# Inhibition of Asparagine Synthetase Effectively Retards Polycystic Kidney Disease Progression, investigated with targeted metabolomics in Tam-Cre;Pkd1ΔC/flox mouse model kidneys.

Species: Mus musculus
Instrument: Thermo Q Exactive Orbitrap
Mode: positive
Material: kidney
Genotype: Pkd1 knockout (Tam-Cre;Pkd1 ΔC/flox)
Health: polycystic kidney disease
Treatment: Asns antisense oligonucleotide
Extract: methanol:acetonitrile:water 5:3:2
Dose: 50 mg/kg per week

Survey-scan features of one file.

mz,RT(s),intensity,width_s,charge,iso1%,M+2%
90.507,231,3.2e6,1,-,-,-
131.974,232,2.7e6,3,-,-,-
110.020,232,1.5e8,1,-,-,-
89.507,233,9.4e7,4,-,-,-
77.999,233,2.4e6,2,-,-,-
98.512,233,1.1e8,2,1,0,-
68.993,233,2.6e6,3,-,-,-
174.953,233,1.7e6,4,-,-,-
89.507,234,8.7e7,1,-,-,-
113.964,234,3.6e7,4,-,-,-
110.522,234,1.6e7,2,-,-,-
109.023,234,1.2e7,3,-,-,-
172.956,234,5.5e6,3,-,-,-
77.999,234,3.5e6,3,-,-,-
167.999,234,2.8e6,3,-,-,-
119.014,234,2.7e6,9,-,-,-
110.522,234,1.7e7,4,-,-,-
97.515,234,7.8e6,3,-,-,-
282.910,234,3.2e6,3,1,11,6
118.528,235,6.5e6,4,-,-,-
159.969,235,6.5e6,4,-,-,-
180.990,235,3.2e6,8,-,-,-
152.995,235,2.6e6,5,-,-,-
155.994,235,2.0e6,10,-,-,-
110.020,235,2.0e8,2,-,-,-
98.512,235,1.4e8,2,1,0,-
182.985,235,5.2e7,10,1,6,7
113.964,235,3.8e7,3,1,2,-
141.959,235,2.3e7,6,1,3,-
89.507,235,9.1e7,2,-,-,-
90.009,235,5.8e6,10,-,-,-
88.509,235,5.8e6,8,-,-,-
131.974,235,5.7e6,9,-,-,-
90.007,235,2.0e6,8,-,-,-
111.020,235,2.3e7,3,-,-,-
97.515,235,8.3e6,1,-,-,-
99.512,235,6.9e6,8,-,-,-
112.528,235,4.2e6,8,-,-,-
110.020,236,2.1e8,2,-,-,-
98.512,236,1.4e8,2,1,0,-
110.522,236,1.8e7,6,-,-,-
109.023,236,1.3e7,5,-,-,-
112.018,236,8.3e6,2,-,-,-
118.528,236,7.8e6,3,-,-,-
130.533,236,5.2e6,8,-,-,-
144.982,236,3.1e6,8,-,-,-
90.507,236,2.4e6,8,-,-,-
99.014,236,9.3e6,12,-,-,-
159.969,236,6.9e6,7,1,4,-
180.990,236,3.3e6,6,1,13,-
111.522,236,1.8e6,3,-,-,-
154.990,237,4.5e7,14,-,-,-
113.964,237,3.6e7,1,-,-,-
97.515,237,8.2e6,5,-,-,-
287.889,237,6.5e6,7,-,-,-
328.915,237,4.6e6,7,1,8,-
184.986,237,3.2e6,1,-,-,-
111.968,237,2.1e6,8,-,-,-
305.899,237,1.7e6,7,-,-,-
89.507,237,9.0e7,4,-,-,-
110.020,237,1.9e8,1,1,0,-
116.524,237,1.9e6,5,-,-,-
98.512,237,1.3e8,2,-,-,-
113.964,237,3.6e7,2,-,-,-
110.522,237,1.5e7,2,-,-,-
110.020,238,1.7e8,1,1,0,-
167.999,238,2.7e6,4,-,-,-
98.014,238,1.6e6,3,-,-,-
141.959,238,2.1e7,2,-,-,-
111.020,238,2.2e7,3,-,-,-
99.513,238,5.2e6,1,-,-,-
184.986,238,3.7e6,3,-,-,-
102.034,238,2.8e6,7,-,-,-
77.999,239,3.4e6,2,-,-,-
202.078,239,2.4e6,17,-,-,-
89.507,239,6.8e7,1,-,-,-
110.020,239,1.4e8,2,-,-,-
98.512,239,1.3e8,4,1,0,-
89.507,240,6.5e7,3,-,-,-
113.964,240,2.7e7,3,-,-,-
111.020,240,1.6e7,1,-,-,-
184.986,240,2.4e6,2,-,-,-
109.023,241,7.8e6,6,-,-,-
118.528,241,4.9e6,3,-,-,-
111.020,241,1.4e7,2,-,-,-
110.522,242,7.5e6,2,-,-,-
89.507,242,5.0e7,2,-,-,-
110.020,243,7.4e7,2,-,-,-
98.512,243,6.6e7,2,-,-,-
141.959,243,1.0e7,4,-,-,-
89.507,243,4.1e7,2,-,-,-
113.964,243,1.7e7,1,-,-,-
118.528,244,3.2e6,1,-,-,-
88.509,244,2.3e6,9,-,-,-
112.528,244,1.9e6,3,-,-,-
110.020,244,6.2e7,1,-,-,-
98.512,245,5.7e7,2,-,-,-
89.507,245,3.1e7,1,-,-,-
158.961,245,4.8e6,4,-,-,-
89.507,246,3.2e7,1,-,-,-
111.020,246,9.4e6,3,-,-,-
109.023,246,3.7e6,1,-,-,-
99.512,246,3.3e6,6,-,-,-
118.528,246,2.7e6,7,-,-,-
89.507,246,2.9e7,1,-,-,-
158.961,246,4.9e6,1,-,-,-
109.023,247,2.9e6,2,-,-,-
89.507,247,2.6e7,1,-,-,-
98.512,248,4.9e7,2,-,-,-
89.507,248,3.0e7,3,-,-,-
158.961,248,5.6e6,2,-,-,-
186.956,248,1.6e6,2,-,-,-
111.020,248,6.8e6,1,-,-,-
112.018,248,3.0e6,4,-,-,-
109.023,249,2.6e6,1,-,-,-
199.988,249,1.7e6,8,-,-,-
98.512,249,3.9e7,1,-,-,-
98.512,250,4.2e7,3,-,-,-
89.507,250,2.3e7,1,-,-,-
111.020,250,6.6e6,3,-,-,-
158.961,250,5.5e6,2,-,-,-
89.507,250,2.3e7,2,-,-,-
199.988,251,1.5e6,12,-,-,-
110.020,251,3.2e7,2,1,0,-
89.507,251,2.4e7,1,-,-,-
98.512,251,3.8e7,5,1,0,-
99.513,251,2.8e6,1,-,-,-
158.961,252,5.3e6,33,-,-,-
141.959,252,4.4e6,9,-,-,-
118.528,252,1.5e6,2,-,-,-
111.020,252,5.7e6,7,-,-,-
112.018,253,1.9e6,1,-,-,-
110.020,254,2.2e7,1,-,-,-
99.513,254,2.1e6,1,-,-,-
110.020,255,2.0e7,2,-,-,-
113.964,255,7.1e6,6,-,-,-
112.018,255,1.7e6,2,-,-,-
97.515,255,1.7e6,3,-,-,-
112.018,256,1.7e6,1,-,-,-
99.014,256,1.8e6,11,-,-,-
98.512,256,2.6e7,1,-,-,-
89.507,256,1.4e7,1,-,-,-
98.512,257,2.4e7,1,-,-,-
89.507,257,1.6e7,5,-,-,-
98.512,257,2.4e7,1,-,-,-
99.512,258,2.4e6,3,-,-,-
98.512,258,2.2e7,3,-,-,-
111.020,258,3.5e6,3,-,-,-
113.964,259,4.9e6,2,-,-,-
110.020,260,1.2e7,5,-,-,-
89.507,260,1.1e7,3,-,-,-
98.512,261,2.0e7,3,-,-,-
111.020,261,3.0e6,1,-,-,-
113.964,262,3.8e6,2,-,-,-
99.512,262,1.8e6,1,-,-,-
89.507,263,9.8e6,5,-,-,-
98.512,265,1.5e7,2,-,-,-
111.020,265,2.5e6,4,-,-,-
110.020,266,6.7e6,3,-,-,-
99.513,266,1.9e6,1,-,-,-
98.512,267,1.4e7,2,-,-,-
89.507,268,7.2e6,4,-,-,-
110.020,268,5.1e6,1,-,-,-
98.512,268,1.2e7,1,-,-,-
110.020,269,4.7e6,2,-,-,-
98.512,272,1.1e7,2,-,-,-
98.512,273,1.0e7,2,-,-,-
110.020,273,3.3e6,2,-,-,-
89.507,274,5.0e6,2,-,-,-
98.512,275,9.6e6,3,-,-,-
99.512,275,1.9e6,7,-,-,-
98.512,278,8.7e6,2,-,-,-
99.513,281,1.8e6,2,-,-,-
182.985,281,1.7e6,9,-,-,-
110.020,282,2.2e6,3,-,-,-
98.512,284,7.2e6,1,-,-,-
98.512,285,7.5e6,6,1,0,-
99.512,285,1.9e6,1,-,-,-
110.020,285,1.8e6,2,-,-,-
99.512,290,1.8e6,3,-,-,-
98.512,290,6.7e6,3,-,-,-
98.512,292,6.3e6,1,-,-,-
98.512,293,6.4e6,3,-,-,-
99.512,294,1.7e6,3,-,-,-
98.512,295,6.2e6,1,-,-,-
99.512,297,1.8e6,4,-,-,-
98.512,298,6.5e6,1,-,-,-
89.507,298,3.1e6,2,-,-,-
